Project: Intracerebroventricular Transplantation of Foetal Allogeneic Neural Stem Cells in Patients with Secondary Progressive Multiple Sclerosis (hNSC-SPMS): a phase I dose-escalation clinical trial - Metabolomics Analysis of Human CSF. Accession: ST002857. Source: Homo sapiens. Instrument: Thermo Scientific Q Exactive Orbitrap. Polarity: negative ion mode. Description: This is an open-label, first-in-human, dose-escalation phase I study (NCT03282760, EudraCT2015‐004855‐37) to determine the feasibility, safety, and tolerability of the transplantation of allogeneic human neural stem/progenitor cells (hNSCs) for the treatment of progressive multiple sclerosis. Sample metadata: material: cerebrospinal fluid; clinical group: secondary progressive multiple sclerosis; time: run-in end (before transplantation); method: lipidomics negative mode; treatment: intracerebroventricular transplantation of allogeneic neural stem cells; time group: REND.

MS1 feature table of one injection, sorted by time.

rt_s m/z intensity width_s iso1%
221 673.564 1.6e4 11 -
221 227.129 1.4e4 8 -
221 208.097 1.1e4 8 -
221 178.087 9.4e3 4 -
222 755.528 2.0e4 11 -
222 173.081 1.7e4 30 -
222 211.170 8.7e3 4 -
222 265.156 8.6e3 2 -
222 174.001 2.5e4 67 -
222 173.092 2.0e4 81 -
222 779.517 9.7e3 4 -
222 128.034 9.5e3 3 -
222 702.544 3.7e4 15 43
222 127.050 1.8e4 49 -
222 195.077 1.0e4 34 -
223 683.584 2.3e4 6 60
223 182.118 1.3e4 28 -
223 146.081 1.3e4 10 -
223 292.204 1.0e4 2 -
223 131.070 8.9e3 6 -
223 235.145 1.0e4 5 -
223 209.085 9.1e3 5 -
223 525.079 8.9e3 3 -
224 202.144 1.2e4 6 -
224 367.358 1.1e4 5 -
224 227.029 1.0e4 3 -
224 687.579 1.1e5 18 -
224 701.542 6.7e4 14 -
224 127.086 1.3e4 37 -
224 206.093 1.0e4 5 -
224 468.289 1.0e4 9 -
225 150.055 1.4e4 86 -
225 142.086 9.6e3 11 -
225 187.097 2.2e4 22 -
225 202.108 1.4e4 68 -
225 242.140 1.1e4 7 -
225 272.151 1.0e4 5 -
225 688.582 6.9e4 16 40
225 674.568 1.1e4 8 -
225 167.090 1.1e4 32 -
